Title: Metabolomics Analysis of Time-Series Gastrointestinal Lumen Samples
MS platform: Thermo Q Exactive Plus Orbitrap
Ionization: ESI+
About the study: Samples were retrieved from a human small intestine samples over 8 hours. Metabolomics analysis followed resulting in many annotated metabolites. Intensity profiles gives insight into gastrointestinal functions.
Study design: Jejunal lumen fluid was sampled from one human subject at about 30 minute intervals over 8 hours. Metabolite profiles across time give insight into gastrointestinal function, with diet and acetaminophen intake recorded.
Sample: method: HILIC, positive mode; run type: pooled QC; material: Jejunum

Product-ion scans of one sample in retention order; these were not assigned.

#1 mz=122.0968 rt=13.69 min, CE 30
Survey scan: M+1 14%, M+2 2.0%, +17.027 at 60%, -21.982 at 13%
BEGIN PEAKS
122.097|100
79.054|1
END PEAKS

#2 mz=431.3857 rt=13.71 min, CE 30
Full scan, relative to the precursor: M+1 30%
BEGIN PEAKS
228.197|100
65.941|90
95.086|88
67.054|87
306.049|84
266.859|80
END PEAKS

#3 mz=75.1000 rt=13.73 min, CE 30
BEGIN PEAKS
75.100|100
51.344|1
END PEAKS

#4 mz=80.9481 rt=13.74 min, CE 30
BEGIN PEAKS
80.948|100
65.994|15
END PEAKS

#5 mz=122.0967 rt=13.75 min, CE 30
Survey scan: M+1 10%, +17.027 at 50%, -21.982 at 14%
BEGIN PEAKS
122.097|100
79.054|2
END PEAKS

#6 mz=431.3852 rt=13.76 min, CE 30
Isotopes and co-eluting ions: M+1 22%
BEGIN PEAKS
228.201|100
81.113|74
81.070|73
61.945|69
END PEAKS

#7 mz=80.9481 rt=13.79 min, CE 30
BEGIN PEAKS
80.948|100
54.034|21
79.054|16
67.028|12
END PEAKS

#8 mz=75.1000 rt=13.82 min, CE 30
BEGIN PEAKS
75.100|100
END PEAKS

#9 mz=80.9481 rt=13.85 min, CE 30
BEGIN PEAKS
80.948|100
54.034|19
56.257|12
62.762|11
END PEAKS

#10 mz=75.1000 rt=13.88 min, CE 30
BEGIN PEAKS
75.100|100
END PEAKS

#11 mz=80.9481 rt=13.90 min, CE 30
BEGIN PEAKS
80.948|100
54.034|47
63.007|19
END PEAKS

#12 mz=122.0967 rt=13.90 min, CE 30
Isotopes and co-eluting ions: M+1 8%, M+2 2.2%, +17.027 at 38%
BEGIN PEAKS
122.097|100
79.055|1
END PEAKS
